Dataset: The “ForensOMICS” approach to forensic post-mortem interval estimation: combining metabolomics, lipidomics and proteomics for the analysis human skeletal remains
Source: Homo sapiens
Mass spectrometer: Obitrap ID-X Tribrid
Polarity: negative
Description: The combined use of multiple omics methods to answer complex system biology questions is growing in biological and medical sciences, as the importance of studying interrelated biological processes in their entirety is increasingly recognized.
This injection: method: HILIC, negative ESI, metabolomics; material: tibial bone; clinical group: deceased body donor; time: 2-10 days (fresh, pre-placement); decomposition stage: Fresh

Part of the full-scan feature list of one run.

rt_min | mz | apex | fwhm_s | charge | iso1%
7.45 | 707.544 | 5.1e4 | 6 | 1 | 51
7.46 | 980.558 | 1.3e5 | 6 | 1 | 39
7.46 | 973.538 | 1.2e5 | 6 | 1 | 53
7.46 | 736.579 | 4.7e4 | 6 | - | -
7.46 | 889.572 | 3.3e4 | 4 | 1 | 68
7.46 | 1105.501 | 2.7e4 | 7 | - | -
7.47 | 451.309 | 1.4e5 | 94 | - | -
7.47 | 1041.525 | 8.9e4 | 6 | 1 | 53
7.47 | 792.584 | 8.4e4 | 6 | 1 | 52
7.47 | 1115.530 | 6.7e4 | 6 | - | -
7.47 | 969.526 | 5.7e4 | 7 | 1 | 67
7.47 | 383.145 | 2.8e4 | 27 | - | -
7.47 | 827.559 | 1.0e5 | 6 | 1 | 53
7.47 | 860.570 | 5.5e4 | 7 | 1 | 39
7.47 | 769.529 | 3.7e4 | 7 | - | -
7.47 | 917.524 | 3.3e4 | 6 | 1 | 60
7.47 | 608.524 | 2.8e4 | 6 | - | -
7.48 | 1047.542 | 1.3e5 | 7 | 1 | 53
7.48 | 901.539 | 1.0e5 | 6 | 1 | 48
7.48 | 872.559 | 1.0e5 | 6 | - | -
7.48 | 1109.512 | 6.6e4 | 6 | 1 | 50
7.48 | 783.574 | 5.0e4 | 28 | 1 | 54
7.48 | 1037.514 | 4.4e4 | 7 | 1 | 54
7.48 | 895.546 | 3.8e4 | 5 | 1 | 59
7.48 | 928.557 | 3.6e4 | 6 | - | -
7.48 | 996.543 | 3.4e4 | 5 | - | -
7.48 | 779.604 | 3.4e4 | 6 | - | -
7.49 | 854.588 | 6.1e4 | 5 | 1 | 61
7.49 | 1183.517 | 4.7e4 | 7 | 1 | 44
7.49 | 1177.500 | 3.9e4 | 7 | 1 | 82
7.49 | 491.400 | 3.7e4 | 4 | - | -
7.49 | 1116.532 | 3.7e4 | 7 | - | -
7.50 | 940.546 | 3.6e4 | 7 | - | -
7.50 | 1099.485 | 2.9e4 | 6 | - | -
7.51 | 873.563 | 5.4e4 | 6 | 1 | 35
7.54 | 687.542 | 5.0e4 | 4 | 1 | 52
7.55 | 536.391 | 4.4e4 | 5 | - | -
7.56 | 709.558 | 6.1e4 | 5 | 1 | 37
7.57 | 776.957 | 9.8e4 | 5 | 2 | 99
7.57 | 895.612 | 7.7e4 | 6 | 1 | 52
7.57 | 892.615 | 4.3e4 | 5 | 1 | 37
7.57 | 1005.571 | 3.2e4 | 5 | 1 | 71
7.57 | 963.598 | 2.8e4 | 6 | 1 | 69
7.58 | 869.596 | 1.4e5 | 5 | 1 | 43
7.58 | 937.584 | 6.0e4 | 5 | 1 | 42
7.58 | 977.637 | 5.3e4 | 6 | 1 | 67
7.58 | 452.860 | 3.3e4 | 14 | - | -
7.59 | 707.544 | 1.1e5 | 6 | 1 | 50
7.59 | 810.950 | 4.2e4 | 6 | 2 | 89
7.60 | 951.622 | 9.9e4 | 6 | 1 | 59
7.61 | 1167.254 | 4.6e4 | 5 | 1 | 103
7.61 | 722.406 | 4.4e4 | 12 | - | -
7.62 | 570.508 | 5.2e4 | 5 | 1 | 47
7.62 | 755.543 | 4.0e4 | 8 | - | -
7.62 | 774.594 | 3.1e4 | 4 | - | -
7.62 | 560.479 | 2.7e4 | 5 | - | -
7.63 | 484.328 | 4.1e4 | 14 | - | -
7.63 | 989.613 | 3.0e4 | 5 | - | -
7.63 | 831.558 | 2.9e4 | 11 | - | -
7.63 | 973.727 | 2.7e4 | 18 | - | -
7.64 | 921.627 | 8.8e4 | 5 | 1 | 65
7.64 | 517.298 | 6.1e4 | 30 | - | -
7.64 | 721.410 | 4.4e4 | 26 | - | -
7.64 | 844.413 | 3.9e4 | 7 | 1 | 58
7.64 | 763.457 | 3.2e4 | 27 | 1 | 74
7.65 | 440.284 | 2.7e4 | 12 | - | -
7.66 | 898.573 | 4.2e4 | 4 | - | -
7.66 | 730.328 | 3.2e4 | 12 | - | -
7.66 | 395.907 | 2.9e4 | 14 | - | -
7.67 | 483.326 | 1.2e5 | 29 | - | -
7.67 | 412.121 | 5.7e4 | 15 | - | -
7.67 | 829.578 | 4.9e4 | 6 | - | -
7.67 | 766.536 | 4.6e4 | 4 | - | -
7.67 | 751.408 | 4.3e4 | 16 | - | -
7.67 | 865.585 | 3.7e4 | 17 | 1 | 66
7.67 | 716.521 | 2.7e4 | 5 | - | -
7.68 | 689.392 | 6.3e4 | 18 | - | -
7.68 | 570.464 | 3.9e4 | 6 | - | -
7.68 | 617.509 | 3.7e4 | 3 | - | -
7.68 | 673.391 | 3.3e4 | 21 | 1 | 49
7.68 | 789.473 | 3.2e4 | 26 | - | -
7.68 | 799.426 | 2.7e4 | 14 | - | -
7.69 | 590.490 | 1.0e5 | 4 | 1 | 29
7.69 | 556.484 | 4.9e4 | 3 | - | -
7.69 | 877.551 | 3.5e4 | 9 | 1 | 52
7.69 | 458.877 | 3.4e4 | 24 | - | -
7.69 | 597.483 | 3.3e4 | 4 | - | -
7.69 | 531.881 | 3.2e4 | 11 | - | -
7.69 | 512.876 | 3.0e4 | 12 | - | -
7.70 | 580.493 | 1.4e5 | 5 | 1 | 38
7.70 | 611.381 | 3.0e4 | 21 | - | -
7.70 | 874.610 | 2.8e4 | 15 | - | -
7.71 | 487.377 | 3.5e4 | 6 | - | -
7.71 | 620.463 | 3.1e4 | 8 | - | -
7.72 | 774.485 | 8.6e4 | 53 | - | -
7.72 | 608.503 | 6.1e4 | 5 | - | -
7.72 | 724.440 | 3.7e4 | 9 | - | -
7.72 | 642.466 | 3.7e4 | 6 | - | -
7.72 | 790.403 | 3.0e4 | 12 | - | -
7.73 | 734.521 | 8.5e4 | 5 | - | -
7.73 | 836.615 | 7.8e4 | 13 | - | -
7.73 | 1081.999 | 7.3e4 | 6 | 1 | 55
7.73 | 620.535 | 5.4e4 | 6 | - | -
7.73 | 690.390 | 3.9e4 | 18 | - | -
7.73 | 724.869 | 3.8e4 | 14 | - | -
7.73 | 610.503 | 3.8e4 | 7 | - | -
7.73 | 469.911 | 3.6e4 | 48 | - | -
7.73 | 713.413 | 3.1e4 | 15 | - | -
7.73 | 526.866 | 3.0e4 | 8 | - | -
7.73 | 464.877 | 2.9e4 | 30 | - | -
7.74 | 576.861 | 8.8e4 | 17 | - | -
7.74 | 643.375 | 8.2e4 | 18 | - | -
7.74 | 579.549 | 6.9e4 | 5 | - | -
7.74 | 583.686 | 4.4e4 | 5 | - | -
7.74 | 495.361 | 3.8e4 | 7 | - | -
7.74 | 568.631 | 3.5e4 | 4 | - | -
7.74 | 576.369 | 3.4e4 | 6 | - | -
7.74 | 556.878 | 3.1e4 | 9 | - | -
7.74 | 656.822 | 2.8e4 | 25 | - | -
7.75 | 708.453 | 9.2e4 | 5 | - | -
7.75 | 656.883 | 7.0e4 | 43 | - | -
7.75 | 879.661 | 5.8e4 | 20 | - | -
7.75 | 641.471 | 5.3e4 | 5 | - | -
7.75 | 1137.007 | 5.1e4 | 5 | - | -
7.75 | 583.344 | 3.6e4 | 5 | - | -
7.75 | 666.469 | 3.5e4 | 5 | - | -
7.76 | 583.467 | 1.2e5 | 6 | - | -
7.76 | 602.507 | 8.8e4 | 7 | - | -
7.76 | 700.492 | 8.5e4 | 6 | 1 | 68
7.76 | 685.422 | 8.3e4 | 18 | - | -
7.76 | 619.430 | 7.3e4 | 8 | - | -
7.76 | 695.494 | 7.2e4 | 7 | - | -
7.76 | 572.427 | 6.7e4 | 7 | - | -
7.76 | 790.614 | 5.9e4 | 7 | - | -
7.76 | 786.839 | 5.1e4 | 7 | - | -
7.76 | 785.588 | 3.7e4 | 8 | - | -
7.76 | 912.603 | 3.1e4 | 19 | - | -
7.77 | 690.532 | 9.5e4 | 6 | - | -
7.77 | 627.537 | 7.0e4 | 6 | - | -
7.77 | 577.486 | 4.7e4 | 6 | - | -
7.77 | 520.848 | 4.3e4 | 8 | - | -
7.77 | 791.608 | 3.6e4 | 4 | - | -
7.78 | 640.466 | 9.2e4 | 6 | - | -
7.78 | 981.571 | 6.4e4 | 4 | 1 | 56
7.78 | 661.399 | 3.6e4 | 8 | - | -
7.78 | 612.518 | 3.0e4 | 6 | - | -
7.78 | 572.343 | 2.9e4 | 9 | - | -
7.79 | 913.585 | 1.1e5 | 6 | 1 | 64
7.79 | 829.576 | 5.5e4 | 3 | - | -
7.79 | 1049.557 | 4.2e4 | 6 | 1 | 54
7.79 | 907.568 | 4.1e4 | 5 | - | -
7.79 | 908.568 | 3.9e4 | 3 | - | -
7.79 | 679.494 | 3.4e4 | 3 | - | -
7.79 | 854.826 | 3.4e4 | 7 | - | -
7.79 | 547.435 | 3.1e4 | 5 | - | -
7.79 | 452.860 | 3.0e4 | 7 | - | -
7.80 | 650.866 | 1.1e5 | 46 | - | -
7.80 | 919.705 | 6.9e4 | 11 | - | -
7.80 | 767.580 | 6.6e4 | 4 | 1 | 49
7.80 | 570.509 | 3.1e4 | 4 | - | -
7.80 | 732.438 | 1.3e5 | 32 | 1 | 37
7.80 | 718.853 | 6.6e4 | 33 | - | -
7.80 | 566.833 | 3.2e4 | 31 | - | -
7.81 | 920.599 | 2.8e4 | 5 | - | -
7.82 | 1136.004 | 4.0e4 | 2 | - | -
7.82 | 822.610 | 3.2e4 | 10 | - | -
7.83 | 833.611 | 3.2e4 | 5 | 1 | 77
7.83 | 487.377 | 2.9e4 | 10 | - | -
7.84 | 688.390 | 1.3e5 | 57 | - | -
7.84 | 873.667 | 1.3e5 | 6 | 1 | 60
7.84 | 878.662 | 1.1e5 | 17 | - | -
7.84 | 708.612 | 8.8e4 | 5 | 1 | 49
7.84 | 720.408 | 8.6e4 | 8 | - | -
7.84 | 753.545 | 6.7e4 | 11 | - | -
7.84 | 517.298 | 6.6e4 | 9 | 1 | 35
7.84 | 798.424 | 6.1e4 | 9 | 1 | 49
7.84 | 873.607 | 5.0e4 | 23 | - | -
7.84 | 606.321 | 4.3e4 | 10 | - | -
7.84 | 722.406 | 4.3e4 | 8 | - | -
7.84 | 755.543 | 4.1e4 | 8 | 1 | 59
7.84 | 588.836 | 3.7e4 | 18 | - | -
7.84 | 739.535 | 3.5e4 | 8 | - | -
7.84 | 384.873 | 3.3e4 | 29 | - | -
7.84 | 880.662 | 3.3e4 | 10 | - | -
7.84 | 919.598 | 3.2e4 | 6 | - | -
7.84 | 840.469 | 3.1e4 | 7 | - | -
7.84 | 642.444 | 3.0e4 | 4 | - | -
7.84 | 441.279 | 2.9e4 | 9 | - | -
7.84 | 583.213 | 2.8e4 | 7 | - | -
7.84 | 537.898 | 2.7e4 | 30 | - | -
7.84 | 798.600 | 2.7e4 | 7 | - | -
7.85 | 795.592 | 7.9e4 | 8 | 1 | 44
7.85 | 647.534 | 7.2e4 | 5 | 1 | 45
7.85 | 831.559 | 6.3e4 | 7 | - | -
7.85 | 463.326 | 4.8e4 | 11 | - | -
7.85 | 697.408 | 4.5e4 | 6 | - | -
7.85 | 792.572 | 4.0e4 | 5 | 1 | 52
7.85 | 855.594 | 4.0e4 | 6 | - | -
7.85 | 780.564 | 3.8e4 | 7 | - | -
7.85 | 644.442 | 3.2e4 | 4 | - | -
7.85 | 877.551 | 2.7e4 | 9 | - | -
7.86 | 772.374 | 5.6e4 | 6 | 1 | 54
7.86 | 815.626 | 5.2e4 | 6 | - | -
7.86 | 920.709 | 5.1e4 | 13 | - | -
7.86 | 830.644 | 3.7e4 | 5 | - | -
7.86 | 421.278 | 3.7e4 | 9 | - | -
7.86 | 561.345 | 3.0e4 | 8 | - | -
7.86 | 764.452 | 2.9e4 | 6 | 1 | 62
7.86 | 510.348 | 2.9e4 | 9 | - | -
7.86 | 759.575 | 2.7e4 | 12 | - | -
7.87 | 847.652 | 8.6e4 | 6 | 1 | 67
7.87 | 439.282 | 8.0e4 | 9 | - | -
7.87 | 754.548 | 3.9e4 | 7 | - | -
7.87 | 725.603 | 3.4e4 | 6 | - | -
7.87 | 698.583 | 3.4e4 | 5 | - | -
7.87 | 445.220 | 3.2e4 | 6 | - | -
7.87 | 724.808 | 3.0e4 | 14 | - | -
7.87 | 866.591 | 2.8e4 | 7 | - | -
7.87 | 698.796 | 2.7e4 | 12 | - | -
7.88 | 797.591 | 4.0e4 | 21 | - | -
7.88 | 874.611 | 3.3e4 | 8 | 1 | 48
7.89 | 829.641 | 6.4e4 | 7 | - | -
7.89 | 607.456 | 5.8e4 | 5 | 1 | 41
7.89 | 484.328 | 4.1e4 | 8 | - | -
7.89 | 803.626 | 3.6e4 | 11 | - | -
7.90 | 578.867 | 6.7e4 | 47 | - | -
7.90 | 651.473 | 5.1e4 | 4 | - | -
7.90 | 709.361 | 4.4e4 | 17 | - | -
7.90 | 678.492 | 3.4e4 | 5 | - | -
7.92 | 735.576 | 9.8e4 | 6 | 1 | 47
7.92 | 788.578 | 8.6e4 | 6 | - | -
7.92 | 857.597 | 7.0e4 | 6 | 1 | 36
7.92 | 906.632 | 4.4e4 | 3 | 1 | 55
7.93 | 963.709 | 1.0e5 | 15 | - | -
7.94 | 925.585 | 3.1e4 | 6 | - | -
7.95 | 604.456 | 1.4e5 | 5 | 1 | 40
7.95 | 356.279 | 1.1e5 | 5 | 1 | 26
7.95 | 780.823 | 3.2e4 | 24 | - | -
7.96 | 991.733 | 5.8e4 | 16 | - | -
7.96 | 909.629 | 4.8e4 | 7 | 1 | 49
7.96 | 531.440 | 4.2e4 | 5 | - | -
7.96 | 776.812 | 4.0e4 | 10 | - | -
7.96 | 979.700 | 3.1e4 | 9 | - | -
7.96 | 446.261 | 2.9e4 | 26 | - | -
7.96 | 498.845 | 2.8e4 | 26 | - | -
7.97 | 708.824 | 4.1e4 | 28 | - | -
7.97 | 623.450 | 3.0e4 | 8 | 1 | 53
7.98 | 500.850 | 3.3e4 | 33 | - | -
7.98 | 512.876 | 3.1e4 | 21 | - | -
7.98 | 401.924 | 3.1e4 | 17 | - | -
7.99 | 444.889 | 3.1e4 | 16 | - | -
8.00 | 990.729 | 1.0e5 | 15 | - | -
8.00 | 832.564 | 4.8e4 | 8 | 1 | 52
8.00 | 1124.727 | 4.1e4 | 5 | 1 | 63
8.00 | 634.539 | 2.8e4 | 14 | - | -
8.02 | 815.626 | 8.8e4 | 6 | 1 | 57
8.03 | 471.382 | 6.6e4 | 5 | 1 | 28
8.03 | 890.636 | 4.7e4 | 5 | 1 | 40
8.04 | 964.713 | 6.5e4 | 18 | - | -
8.05 | 613.514 | 9.0e4 | 6 | - | -
8.05 | 538.517 | 5.4e4 | 4 | - | -
8.05 | 1176.757 | 4.7e4 | 6 | 1 | 74
8.05 | 678.532 | 4.5e4 | 5 | 1 | 41
8.05 | 922.704 | 4.0e4 | 12 | 1 | 60
8.05 | 607.456 | 3.9e4 | 5 | - | -
8.05 | 597.501 | 3.5e4 | 5 | - | -
8.06 | 735.576 | 8.0e4 | 5 | - | -
8.06 | 1114.019 | 3.6e4 | 4 | 1 | 105
8.07 | 650.501 | 4.5e4 | 4 | 1 | 40
8.07 | 620.442 | 3.9e4 | 5 | 1 | 41
8.07 | 654.566 | 2.8e4 | 5 | - | -
8.08 | 571.495 | 9.6e4 | 6 | 1 | 36
8.08 | 598.514 | 8.8e4 | 5 | 1 | 30
8.08 | 608.451 | 7.4e4 | 6 | 1 | 33
8.08 | 696.505 | 4.4e4 | 5 | - | -
8.08 | 695.501 | 4.1e4 | 7 | - | -
8.08 | 705.438 | 4.0e4 | 5 | - | -
8.08 | 730.328 | 3.2e4 | 14 | - | -
8.08 | 1150.742 | 3.2e4 | 8 | 1 | 60
8.09 | 591.460 | 7.3e4 | 5 | 1 | 49
8.09 | 618.444 | 3.6e4 | 5 | - | -
8.10 | 581.432 | 1.1e5 | 5 | 1 | 44
8.10 | 750.541 | 8.8e4 | 5 | 1 | 48
8.10 | 863.622 | 3.6e4 | 11 | 1 | 63
8.10 | 790.476 | 2.8e4 | 16 | - | -
8.11 | 947.715 | 1.4e5 | 11 | 1 | 56
8.11 | 761.591 | 9.5e4 | 5 | 1 | 52
8.11 | 510.879 | 8.0e4 | 33 | - | -
8.11 | 628.549 | 6.0e4 | 7 | 1 | 35
8.11 | 747.427 | 6.0e4 | 19 | - | -
8.11 | 891.678 | 4.6e4 | 5 | - | -
8.11 | 456.250 | 2.8e4 | 46 | - | -
8.12 | 700.526 | 6.8e4 | 5 | 1 | 45
8.12 | 772.374 | 4.3e4 | 16 | - | -
8.12 | 452.860 | 3.2e4 | 11 | - | -
8.12 | 509.350 | 1.0e5 | 36 | - | -
8.12 | 520.848 | 3.4e4 | 8 | - | -
8.12 | 605.334 | 3.3e4 | 18 | - | -
8.13 | 483.326 | 1.2e5 | 58 | - | -
8.13 | 722.406 | 4.3e4 | 34 | - | -
8.13 | 991.648 | 3.3e4 | 8 | - | -
8.13 | 634.820 | 3.3e4 | 14 | - | -
8.15 | 1163.257 | 1.3e5 | 5 | - | -
8.15 | 442.892 | 9.4e4 | 47 | - | -
8.15 | 749.591 | 5.5e4 | 6 | - | -
8.15 | 740.602 | 4.5e4 | 5 | 1 | 58
8.15 | 506.859 | 3.3e4 | 15 | - | -
8.15 | 937.692 | 3.3e4 | 26 | - | -
8.15 | 877.550 | 3.2e4 | 18 | - | -
8.15 | 599.498 | 2.9e4 | 6 | - | -
8.15 | 531.881 | 2.8e4 | 32 | - | -
8.16 | 1190.275 | 1.3e5 | 5 | 1 | 109
8.16 | 504.863 | 8.3e4 | 32 | - | -
8.16 | 644.849 | 8.0e4 | 47 | - | -
8.16 | 706.597 | 4.1e4 | 8 | - | -
8.16 | 600.510 | 4.0e4 | 12 | - | -
8.16 | 395.907 | 3.9e4 | 28 | - | -
8.16 | 421.278 | 3.7e4 | 44 | - | -
8.16 | 438.872 | 3.1e4 | 27 | - | -
8.16 | 1014.728 | 2.8e4 | 12 | - | -
8.16 | 492.896 | 2.7e4 | 19 | - | -
8.16 | 610.539 | 8.3e4 | 14 | 1 | 52
8.16 | 714.841 | 3.2e4 | 14 | - | -
8.16 | 488.891 | 3.1e4 | 11 | - | -
8.17 | 635.534 | 7.0e4 | 5 | 1 | 45
8.17 | 632.442 | 3.8e4 | 4 | - | -
8.17 | 773.376 | 3.3e4 | 17 | - | -
8.18 | 630.444 | 3.8e4 | 6 | - | -
8.18 | 723.406 | 2.8e4 | 12 | - | -
8.19 | 588.895 | 1.2e5 | 47 | - | -
8.19 | 791.626 | 4.2e4 | 4 | - | -
8.19 | 530.865 | 3.0e4 | 31 | - | -
8.19 | 920.597 | 2.7e4 | 17 | - | -
8.20 | 482.331 | 1.1e5 | 58 | - | -
8.20 | 974.734 | 1.1e5 | 16 | - | -
8.20 | 962.675 | 9.0e4 | 5 | 1 | 71
8.20 | 844.413 | 4.1e4 | 18 | - | -
8.20 | 886.460 | 2.8e4 | 13 | 1 | 80
8.21 | 601.514 | 1.1e5 | 5 | - | -
8.21 | 626.534 | 5.6e4 | 5 | 1 | 64
8.21 | 646.854 | 5.4e4 | 36 | - | -
8.21 | 931.721 | 3.9e4 | 6 | 1 | 57
8.22 | 572.850 | 7.1e4 | 32 | - | -
8.22 | 640.837 | 6.3e4 | 29 | - | -
8.22 | 650.367 | 4.6e4 | 30 | - | -
8.22 | 690.457 | 3.0e4 | 5 | - | -
8.22 | 463.894 | 2.9e4 | 33 | - | -
8.23 | 712.836 | 5.3e4 | 44 | - | -
8.23 | 626.335 | 4.5e4 | 4 | - | -
8.24 | 599.317 | 1.3e5 | 5 | 1 | 47
8.24 | 1014.707 | 1.3e5 | 6 | 1 | 56
8.24 | 1082.693 | 3.6e4 | 4 | 1 | 53
8.24 | 370.885 | 3.1e4 | 12 | - | -
8.24 | 748.429 | 2.9e4 | 22 | - | -
8.25 | 957.735 | 7.5e4 | 6 | 1 | 62
8.26 | 874.574 | 7.5e4 | 4 | 1 | 44
8.26 | 1101.589 | 4.8e4 | 5 | 1 | 39
8.26 | 612.510 | 3.9e4 | 6 | - | -
8.26 | 815.636 | 3.6e4 | 6 | 1 | 80
8.27 | 737.591 | 1.2e5 | 5 | 1 | 52
8.27 | 749.591 | 8.4e4 | 5 | 1 | 51
8.27 | 1033.602 | 6.7e4 | 6 | 1 | 56
8.27 | 622.539 | 6.7e4 | 5 | 1 | 36
8.27 | 606.322 | 4.8e4 | 16 | - | -
8.27 | 545.313 | 4.1e4 | 61 | - | -
8.27 | 1027.584 | 3.1e4 | 4 | - | -
8.27 | 809.574 | 3.1e4 | 2 | - | -
8.27 | 799.426 | 3.0e4 | 60 | - | -
8.27 | 783.597 | 2.8e4 | 3 | 1 | 68
8.29 | 966.618 | 7.8e4 | 5 | 1 | 31
8.29 | 960.601 | 3.3e4 | 4 | - | -
8.29 | 861.666 | 3.3e4 | 7 | - | -
8.29 | 561.345 | 2.7e4 | 23 | - | -
8.30 | 988.692 | 8.2e4 | 6 | 1 | 48
8.30 | 900.588 | 4.1e4 | 5 | 1 | 49
8.31 | 1007.588 | 1.2e5 | 6 | 1 | 54
8.31 | 861.583 | 1.0e5 | 4 | 1 | 41
8.31 | 933.582 | 1.0e5 | 6 | 1 | 45
8.31 | 743.601 | 9.3e4 | 5 | 1 | 52
8.31 | 1075.575 | 7.9e4 | 5 | 1 | 41
8.31 | 1069.558 | 5.5e4 | 5 | 1 | 53
8.31 | 929.571 | 4.9e4 | 4 | - | -
8.31 | 1143.563 | 3.4e4 | 5 | 1 | 60
8.31 | 1137.544 | 3.2e4 | 5 | - | -
8.31 | 1196.785 | 3.1e4 | 6 | 1 | 93
8.32 | 775.606 | 1.3e5 | 6 | 1 | 67
8.32 | 809.612 | 1.3e5 | 5 | 1 | 48
8.32 | 831.595 | 7.1e4 | 4 | - | -
8.32 | 735.576 | 6.5e4 | 5 | 1 | 50
8.32 | 1001.569 | 6.3e4 | 6 | 1 | 54
8.33 | 531.371 | 6.7e4 | 34 | - | -
8.33 | 1055.606 | 2.9e4 | 4 | - | -
8.35 | 981.600 | 7.1e4 | 7 | 1 | 72
8.35 | 511.174 | 6.5e4 | 36 | - | -
8.35 | 661.399 | 3.2e4 | 12 | - | -
8.36 | 1053.599 | 1.2e5 | 6 | 1 | 61
8.36 | 1127.604 | 1.1e5 | 6 | 1 | 47
8.36 | 907.621 | 7.2e4 | 6 | 1 | 61
8.36 | 1121.588 | 6.8e4 | 6 | 1 | 69
8.36 | 740.602 | 6.7e4 | 4 | 1 | 49
